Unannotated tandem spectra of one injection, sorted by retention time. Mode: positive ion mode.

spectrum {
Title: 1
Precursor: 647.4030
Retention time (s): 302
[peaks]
453.336 ... 1000
454.340 ... 343
455.343 ... 60
471.348 ... 34
}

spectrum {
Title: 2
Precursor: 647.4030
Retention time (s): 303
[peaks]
453.337 ... 1000
454.340 ... 337
455.344 ... 58
}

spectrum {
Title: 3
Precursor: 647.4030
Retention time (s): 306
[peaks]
453.335 ... 1000
454.340 ... 491
455.349 ... 58
497.361 ... 34
391.337 ... 30
}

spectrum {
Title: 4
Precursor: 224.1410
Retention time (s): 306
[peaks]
165.055 ... 1000
121.067 ... 276
93.071 ... 267
101.952 ... 164
166.057 ... 91
58.066 ... 68
91.055 ... 47
79.054 ... 46
97.969 ... 46
94.074 ... 42
119.049 ... 35
60.081 ... 31
}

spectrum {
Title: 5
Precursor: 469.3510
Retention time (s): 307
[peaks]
423.328 ... 1000
249.149 ... 750
405.312 ... 733
187.149 ... 602
451.317 ... 593
201.165 ... 542
453.338 ... 479
219.172 ... 456
407.326 ... 455
387.303 ... 364
191.143 ... 352
424.327 ... 332
189.166 ... 316
433.308 ... 242
217.157 ... 238
133.106 ... 235
247.168 ... 221
175.152 ... 216
203.181 ... 208
434.317 ... 205
406.328 ... 204
407.348 ... 204
199.152 ... 204
408.337 ... 204
357.244 ... 196
233.192 ... 190
151.110 ... 189
275.169 ... 187
161.134 ... 185
81.069 ... 174
95.087 ... 174
145.098 ... 172
185.132 ... 169
173.132 ... 167
452.320 ... 163
409.291 ... 155
}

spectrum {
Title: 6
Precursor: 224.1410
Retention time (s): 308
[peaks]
165.055 ... 1000
93.070 ... 339
121.065 ... 306
101.951 ... 194
166.059 ... 115
79.055 ... 87
97.969 ... 45
58.066 ... 41
119.051 ... 41
122.065 ... 40
137.964 ... 35
182.964 ... 31
167.059 ... 30
}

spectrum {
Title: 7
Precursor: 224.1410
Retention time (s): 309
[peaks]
165.055 ... 1000
93.071 ... 462
121.064 ... 265
101.951 ... 246
79.053 ... 104
166.057 ... 94
91.056 ... 70
122.069 ... 67
97.969 ... 56
119.051 ... 53
58.066 ... 45
182.965 ... 34
94.077 ... 34
137.967 ... 33
142.980 ... 32
141.957 ... 31
}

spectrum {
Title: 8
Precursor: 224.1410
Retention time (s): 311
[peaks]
165.055 ... 1000
93.069 ... 265
121.065 ... 262
101.950 ... 181
187.129 ... 110
79.056 ... 76
166.060 ... 75
97.969 ... 48
182.961 ... 46
58.064 ... 42
119.050 ... 33
91.054 ... 32
}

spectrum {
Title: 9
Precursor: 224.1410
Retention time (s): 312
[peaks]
165.055 ... 1000
93.070 ... 324
121.065 ... 315
187.132 ... 307
101.950 ... 207
166.058 ... 97
119.049 ... 56
79.055 ... 56
97.970 ... 55
95.086 ... 46
94.073 ... 41
138.973 ... 37
182.124 ... 36
186.126 ... 33
122.072 ... 30
}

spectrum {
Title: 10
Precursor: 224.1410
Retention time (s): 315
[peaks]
165.055 ... 1000
93.070 ... 326
121.065 ... 321
101.950 ... 185
79.055 ... 104
166.059 ... 84
182.961 ... 45
97.968 ... 45
119.050 ... 41
58.066 ... 36
109.102 ... 34
122.067 ... 33
91.053 ... 32
}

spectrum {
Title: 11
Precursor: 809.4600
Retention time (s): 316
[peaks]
439.357 ... 1000
440.359 ... 315
633.400 ... 155
441.361 ... 63
634.404 ... 58
457.369 ... 49
}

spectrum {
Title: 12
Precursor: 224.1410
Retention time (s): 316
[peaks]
165.055 ... 1000
93.070 ... 304
121.066 ... 236
101.950 ... 231
166.057 ... 98
79.055 ... 72
175.148 ... 49
109.103 ... 35
122.066 ... 34
91.054 ... 32
}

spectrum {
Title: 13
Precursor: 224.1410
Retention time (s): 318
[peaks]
165.055 ... 1000
93.070 ... 391
121.065 ... 342
101.951 ... 206
166.057 ... 118
95.085 ... 88
79.055 ... 75
97.968 ... 56
109.102 ... 41
182.964 ... 38
193.158 ... 34
119.053 ... 33
91.054 ... 32
137.965 ... 32
137.097 ... 30
}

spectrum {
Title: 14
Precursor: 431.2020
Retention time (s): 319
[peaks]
414.299 ... 1000
251.167 ... 848
71.088 ... 762
95.086 ... 698
145.095 ... 691
413.310 ... 691
170.079 ... 684
167.102 ... 669
415.275 ... 628
369.169 ... 591
417.319 ... 591
149.137 ... 570
389.185 ... 544
313.071 ... 535
273.131 ... 513
195.151 ... 506
278.185 ... 492
247.134 ... 491
125.106 ... 484
325.139 ... 484
393.294 ... 475
317.208 ... 463
359.271 ... 413
223.150 ... 406
367.077 ... 399
307.098 ... 397
177.168 ... 392
272.097 ... 378
183.101 ... 370
249.052 ... 370
348.220 ... 370
243.027 ... 363
277.176 ... 363
}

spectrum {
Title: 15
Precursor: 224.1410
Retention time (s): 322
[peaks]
165.055 ... 1000
93.070 ... 326
121.065 ... 274
101.950 ... 217
166.058 ... 117
79.054 ... 83
97.968 ... 75
175.147 ... 72
138.970 ... 49
141.959 ... 44
95.087 ... 42
119.049 ... 38
97.099 ... 38
166.069 ... 36
109.100 ... 34
91.055 ... 34
58.065 ... 31
}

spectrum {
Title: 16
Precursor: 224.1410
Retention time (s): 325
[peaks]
165.056 ... 1000
121.066 ... 349
93.070 ... 267
207.032 ... 196
101.952 ... 158
79.055 ... 134
166.060 ... 101
208.037 ... 61
119.049 ... 47
137.964 ... 44
60.079 ... 43
209.034 ... 36
122.070 ... 36
94.076 ... 34
}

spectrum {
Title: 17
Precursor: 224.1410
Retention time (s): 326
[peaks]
165.055 ... 1000
93.070 ... 353
121.066 ... 341
101.949 ... 143
166.060 ... 127
167.002 ... 71
79.054 ... 62
207.032 ... 58
185.014 ... 55
119.048 ... 52
58.065 ... 48
122.068 ... 45
123.015 ... 38
}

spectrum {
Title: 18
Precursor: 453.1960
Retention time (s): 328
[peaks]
155.071 ... 1000
409.149 ... 808
237.076 ... 517
193.050 ... 400
281.102 ... 202
410.153 ... 180
365.122 ... 131
156.074 ... 99
238.080 ... 68
149.023 ... 52
111.045 ... 49
347.114 ... 42
194.053 ... 39
411.155 ... 38
282.105 ... 36
366.127 ... 35
}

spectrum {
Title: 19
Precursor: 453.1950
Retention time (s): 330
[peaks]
155.070 ... 1000
409.149 ... 761
237.075 ... 495
193.050 ... 403
281.101 ... 232
410.155 ... 159
365.124 ... 125
413.265 ... 75
432.188 ... 69
349.008 ... 68
347.116 ... 65
238.079 ... 64
156.074 ... 64
111.045 ... 55
149.023 ... 54
173.081 ... 32
414.271 ... 32
}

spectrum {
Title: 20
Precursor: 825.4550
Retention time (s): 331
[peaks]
437.341 ... 1000
455.352 ... 953
456.355 ... 291
409.347 ... 276
438.345 ... 268
159.029 ... 225
141.018 ... 215
177.039 ... 160
317.052 ... 142
397.310 ... 137
353.070 ... 126
335.059 ... 102
189.164 ... 94
410.350 ... 92
613.373 ... 86
207.173 ... 77
439.346 ... 77
457.357 ... 60
261.184 ... 59
235.167 ... 57
85.028 ... 53
249.182 ... 52
261.059 ... 52
203.181 ... 52
329.252 ... 51
318.050 ... 49
614.378 ... 45
193.159 ... 44
289.219 ... 40
343.266 ... 39
201.166 ... 37
398.317 ... 35
391.340 ... 34
149.131 ... 31
}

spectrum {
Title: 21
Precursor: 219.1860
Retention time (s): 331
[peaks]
136.932 ... 1000
203.142 ... 816
178.122 ... 252
204.146 ... 191
119.048 ... 189
118.921 ... 136
163.040 ... 110
207.031 ... 85
92.047 ... 62
175.149 ... 58
107.091 ... 55
58.067 ... 54
91.056 ... 49
128.067 ... 47
165.058 ... 44
154.938 ... 40
138.932 ... 40
179.124 ... 39
119.087 ... 38
79.054 ... 37
137.102 ... 36
}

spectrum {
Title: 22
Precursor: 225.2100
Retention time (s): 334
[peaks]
100.113 ... 1000
143.118 ... 311
83.086 ... 117
165.056 ... 108
101.116 ... 71
61.039 ... 33
121.066 ... 31
93.070 ... 30
}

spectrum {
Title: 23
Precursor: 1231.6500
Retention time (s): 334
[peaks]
419.331 ... 1000
497.363 ... 753
437.343 ... 645
489.372 ... 633
339.091 ... 629
163.060 ... 464
498.361 ... 448
507.382 ... 418
479.353 ... 376
455.354 ... 324
407.328 ... 313
279.109 ... 311
673.390 ... 297
309.115 ... 295
420.332 ... 262
508.384 ... 255
425.347 ... 254
401.319 ... 242
515.365 ... 228
490.380 ... 228
295.099 ... 219
321.080 ... 218
147.065 ... 197
273.062 ... 172
439.359 ... 165
597.417 ... 160
309.082 ... 158
438.343 ... 156
421.341 ... 153
191.184 ... 147
613.373 ... 140
323.096 ... 139
225.078 ... 132
579.405 ... 131
614.374 ... 126
691.394 ... 125
}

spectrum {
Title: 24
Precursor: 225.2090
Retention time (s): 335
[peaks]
100.113 ... 1000
165.055 ... 630
143.119 ... 397
121.066 ... 225
93.070 ... 180
101.951 ... 147
166.056 ... 141
83.086 ... 137
101.116 ... 74
61.040 ... 49
79.054 ... 47
142.976 ... 39
122.069 ... 36
}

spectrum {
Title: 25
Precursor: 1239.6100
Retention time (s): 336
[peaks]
625.157 ... 1000
626.177 ... 163
978.629 ... 130
627.172 ... 111
903.394 ... 107
890.455 ... 102
1211.463 ... 101
1142.684 ... 93
641.149 ... 91
444.517 ... 90
507.398 ... 90
467.354 ... 87
466.241 ... 84
392.224 ... 81
517.371 ... 81
862.703 ... 76
706.047 ... 74
858.141 ... 73
1184.544 ... 73
401.346 ... 72
710.386 ... 70
401.313 ... 68
265.073 ... 68
509.109 ... 68
959.071 ... 68
976.373 ... 68
424.325 ... 67
438.342 ... 67
668.336 ... 67
762.409 ... 65
1053.400 ... 65
500.236 ... 63
1038.504 ... 63
1057.922 ... 63
611.350 ... 62
}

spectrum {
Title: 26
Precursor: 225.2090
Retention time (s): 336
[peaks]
165.055 ... 1000
100.113 ... 696
93.070 ... 353
101.951 ... 291
121.066 ... 278
143.119 ... 167
79.055 ... 108
166.056 ... 104
83.085 ... 89
122.071 ... 76
94.074 ... 66
60.080 ... 61
119.051 ... 56
142.978 ... 49
101.115 ... 44
97.102 ... 39
99.970 ... 31
91.055 ... 31
}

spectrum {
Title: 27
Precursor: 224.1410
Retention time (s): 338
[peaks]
165.055 ... 1000
93.071 ... 335
100.112 ... 266
121.065 ... 250
101.950 ... 200
79.055 ... 98
166.059 ... 96
143.119 ... 81
83.083 ... 54
58.064 ... 39
137.965 ... 37
97.969 ... 31
101.117 ... 31
}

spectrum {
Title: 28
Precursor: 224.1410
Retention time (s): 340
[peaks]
165.055 ... 1000
93.070 ... 333
121.066 ... 298
100.112 ... 208
101.950 ... 157
166.060 ... 103
143.118 ... 56
79.055 ... 52
119.048 ... 44
60.081 ... 43
83.085 ... 38
91.054 ... 33
}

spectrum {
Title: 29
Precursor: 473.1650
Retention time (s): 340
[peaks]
429.118 ... 1000
385.092 ... 453
430.120 ... 276
341.064 ... 178
386.095 ... 109
149.024 ... 91
193.050 ... 50
431.124 ... 44
342.069 ... 43
}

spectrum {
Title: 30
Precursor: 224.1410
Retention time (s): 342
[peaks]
165.056 ... 1000
93.070 ... 350
121.065 ... 249
101.950 ... 214
100.112 ... 147
166.060 ... 94
79.055 ... 58
143.118 ... 43
119.050 ... 42
60.081 ... 37
94.076 ... 36
83.084 ... 35
141.938 ... 35
138.972 ... 34
}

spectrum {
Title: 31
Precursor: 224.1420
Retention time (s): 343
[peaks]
165.055 ... 1000
93.070 ... 357
121.065 ... 280
101.950 ... 172
100.113 ... 139
166.058 ... 102
79.055 ... 85
119.050 ... 70
60.080 ... 43
182.963 ... 41
137.963 ... 36
58.066 ... 30
}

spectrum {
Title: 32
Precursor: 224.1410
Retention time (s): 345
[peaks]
165.054 ... 1000
93.070 ... 293
121.065 ... 236
101.950 ... 218
100.112 ... 164
79.056 ... 89
166.059 ... 77
97.970 ... 53
143.118 ... 50
94.077 ... 36
58.066 ... 35
99.968 ... 33
119.053 ... 32
122.075 ... 32
}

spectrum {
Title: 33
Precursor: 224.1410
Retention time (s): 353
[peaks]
165.055 ... 1000
93.070 ... 347
121.066 ... 247
101.951 ... 193
166.059 ... 96
100.112 ... 76
79.055 ... 73
119.050 ... 44
91.054 ... 32
182.965 ... 32
}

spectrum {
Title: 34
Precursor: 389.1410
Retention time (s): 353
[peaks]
149.024 ... 1000
105.070 ... 734
106.074 ... 517
356.086 ... 312
167.033 ... 310
374.094 ... 310
71.086 ... 169
329.095 ... 110
175.146 ... 106
150.029 ... 103
373.189 ... 100
307.137 ... 98
261.116 ... 97
250.879 ... 93
252.879 ... 82
376.102 ... 72
195.127 ... 72
357.092 ... 72
249.878 ... 70
160.086 ... 68
373.092 ... 67
293.156 ... 65
211.054 ... 62
283.152 ... 62
371.232 ... 56
119.047 ... 55
363.239 ... 55
196.089 ... 51
329.141 ... 51
297.098 ... 50
141.065 ... 50
215.178 ... 48
216.940 ... 47
}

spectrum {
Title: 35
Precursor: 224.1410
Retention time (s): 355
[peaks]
165.054 ... 1000
93.070 ... 368
121.066 ... 314
101.949 ... 128
166.058 ... 77
79.054 ... 75
100.110 ... 58
119.051 ... 57
60.081 ... 48
122.066 ... 34
}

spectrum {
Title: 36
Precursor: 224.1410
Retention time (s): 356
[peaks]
165.055 ... 1000
93.071 ... 282
121.066 ... 262
101.950 ... 154
166.057 ... 85
100.113 ... 67
79.054 ... 64
119.050 ... 42
58.065 ... 42
91.054 ... 37
122.069 ... 36
99.969 ... 30
}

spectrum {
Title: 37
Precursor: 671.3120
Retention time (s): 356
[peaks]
659.136 ... 1000
377.048 ... 967
613.375 ... 859
299.198 ... 683
460.176 ... 654
453.331 ... 633
654.390 ... 604
614.376 ... 583
133.101 ... 575
513.112 ... 575
548.241 ... 532
425.078 ... 507
502.712 ... 489
574.182 ... 482
527.091 ... 473
129.056 ... 467
351.247 ... 453
395.249 ... 446
410.916 ... 446
345.263 ... 431
148.087 ... 410
275.191 ... 410
392.325 ... 410
660.151 ... 400
498.266 ... 388
104.112 ... 381
587.218 ... 367
131.068 ... 352
655.064 ... 345
290.111 ... 338
476.185 ... 338
640.420 ... 338
294.024 ... 331
485.220 ... 331
503.401 ... 331
653.400 ... 331
}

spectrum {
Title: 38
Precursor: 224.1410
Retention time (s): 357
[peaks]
165.056 ... 1000
121.065 ... 294
93.070 ... 248
101.950 ... 188
166.058 ... 85
100.115 ... 57
79.055 ... 55
58.065 ... 50
122.063 ... 41
137.964 ... 35
119.045 ... 33
}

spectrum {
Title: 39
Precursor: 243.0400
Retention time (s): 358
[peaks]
72.045 ... 1000
179.064 ... 747
153.978 ... 534
162.079 ... 400
195.061 ... 373
76.023 ... 229
133.054 ... 186
164.042 ... 185
154.985 ... 177
136.022 ... 153
149.032 ... 149
197.969 ... 143
163.085 ... 128
114.959 ... 115
124.088 ... 97
180.071 ... 86
194.050 ... 64
165.043 ... 64
73.049 ... 53
178.058 ... 51
137.018 ... 42
147.079 ... 37
187.910 ... 37
173.132 ... 36
217.157 ... 35
149.977 ... 35
229.156 ... 33
147.058 ... 32
142.947 ... 31
}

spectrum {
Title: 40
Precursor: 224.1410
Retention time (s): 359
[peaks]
165.055 ... 1000
93.070 ... 340
121.065 ... 269
101.950 ... 202
166.059 ... 130
79.054 ... 100
119.051 ... 58
100.114 ... 53
122.068 ... 53
165.978 ... 47
137.967 ... 38
}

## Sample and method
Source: Camellia sinensis
Material: green tea
Data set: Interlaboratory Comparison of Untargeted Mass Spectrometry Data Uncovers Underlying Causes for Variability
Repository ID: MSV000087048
